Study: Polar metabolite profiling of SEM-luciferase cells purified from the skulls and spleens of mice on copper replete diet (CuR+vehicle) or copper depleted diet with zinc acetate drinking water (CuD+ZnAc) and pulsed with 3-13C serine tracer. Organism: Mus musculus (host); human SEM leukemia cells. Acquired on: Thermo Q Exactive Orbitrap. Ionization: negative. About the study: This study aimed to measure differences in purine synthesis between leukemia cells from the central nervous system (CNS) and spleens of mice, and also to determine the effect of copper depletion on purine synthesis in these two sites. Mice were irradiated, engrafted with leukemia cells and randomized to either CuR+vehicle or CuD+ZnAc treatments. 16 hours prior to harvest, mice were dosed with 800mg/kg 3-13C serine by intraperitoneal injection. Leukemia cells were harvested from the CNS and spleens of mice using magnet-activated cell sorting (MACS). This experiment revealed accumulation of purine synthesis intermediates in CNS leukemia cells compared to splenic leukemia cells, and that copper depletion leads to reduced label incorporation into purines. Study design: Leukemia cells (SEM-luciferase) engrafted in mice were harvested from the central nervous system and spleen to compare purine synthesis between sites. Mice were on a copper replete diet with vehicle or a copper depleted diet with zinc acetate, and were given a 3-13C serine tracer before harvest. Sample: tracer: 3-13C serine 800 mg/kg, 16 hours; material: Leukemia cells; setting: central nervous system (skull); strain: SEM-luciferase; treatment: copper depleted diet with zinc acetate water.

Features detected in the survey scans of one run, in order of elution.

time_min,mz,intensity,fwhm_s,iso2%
6.67,229.997,3.0e5,20,-
6.67,171.067,2.7e5,9,-
6.67,157.087,2.5e5,20,-
6.67,578.932,2.5e5,13,-
6.67,394.932,2.4e5,14,-
6.67,91.717,1.5e5,5,-
6.69,72.993,1.9e6,74,-
6.69,297.884,1.8e6,57,-
6.69,253.094,9.1e5,16,-
6.69,152.981,8.2e5,40,-
6.69,172.958,7.7e5,8,-
6.69,379.071,7.2e5,14,-
6.69,377.060,4.8e5,15,-
6.69,299.881,4.0e5,52,-
6.69,207.013,3.7e5,52,-
6.69,408.061,3.4e5,17,-
6.69,263.042,3.2e5,28,-
6.69,390.050,3.0e5,37,-
6.69,379.090,3.0e5,18,-
6.69,408.048,2.9e5,9,-
6.69,111.995,2.4e5,9,-
6.69,198.005,2.3e5,10,-
6.69,271.229,2.0e5,9,-
6.71,366.972,3.0e5,26,-
6.71,123.015,1.9e5,10,-
6.73,359.050,1.6e6,14,-
6.73,173.082,6.6e5,17,-
6.73,168.019,4.9e5,17,-
6.73,562.996,4.1e5,10,-
6.73,363.095,3.9e5,49,-
6.73,300.018,2.4e5,17,-
6.75,395.065,7.6e5,10,-
6.75,125.900,4.7e5,30,-
6.75,477.070,2.8e5,13,-
6.75,584.978,2.1e5,6,-
6.77,164.039,1.7e6,15,-
6.77,351.075,1.2e6,9,-
6.77,433.081,1.1e6,13,-
6.77,157.124,1.0e6,64,-
6.77,165.020,5.3e5,74,-
